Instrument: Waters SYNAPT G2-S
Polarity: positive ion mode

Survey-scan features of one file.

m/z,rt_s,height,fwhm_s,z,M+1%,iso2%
439.798,1097,2.9e2,62,-,-,-
467.785,1097,2.4e2,37,-,-,-
305.859,1097,1.9e2,34,-,-,-
413.839,1097,1.8e2,32,-,-,-
329.807,1097,1.5e2,32,-,-,-
385.844,1100,1.1e3,29,-,-,-
407.821,1100,6.8e2,79,-,-,-
392.818,1100,5.0e2,102,-,-,-
389.784,1100,4.0e2,41,-,-,-
391.815,1100,3.6e2,88,-,-,-
363.862,1100,3.4e2,87,-,-,-
367.799,1100,2.6e2,92,-,-,-
270.977,1100,2.0e2,34,-,-,-
464.751,1100,1.7e2,41,-,-,-
414.758,1100,1.6e2,17,-,-,-
382.864,1100,1.6e2,34,-,-,-
364.860,1100,1.5e2,32,-,-,-
475.766,1100,1.4e2,30,-,-,-
471.788,1103,3.1e2,29,-,-,-
382.833,1103,2.0e2,92,-,-,-
367.824,1106,5.7e2,93,-,-,-
377.851,1106,4.0e2,101,-,-,-
462.768,1106,2.8e2,21,-,-,-
355.071,1106,2.6e2,85,-,-,-
355.804,1106,2.5e2,29,-,-,-
427.764,1106,2.4e2,67,-,-,-
556.713,1106,1.6e2,26,-,-,-
396.789,1109,5.2e2,208,-,-,-
389.816,1109,4.0e2,134,-,-,-
353.831,1109,3.5e2,56,-,-,-
292.903,1109,3.1e2,31,-,-,-
397.832,1109,2.7e2,185,-,-,-
347.845,1114,4.5e2,57,-,-,-
314.876,1114,3.9e2,35,-,-,-
411.755,1114,3.5e2,24,-,-,-
352.834,1114,2.4e2,66,-,-,-
546.736,1114,2.1e2,45,-,-,-
539.756,1114,2.0e2,30,-,-,-
665.168,1114,1.7e2,22,-,-,-
621.704,1114,1.6e2,38,-,-,-
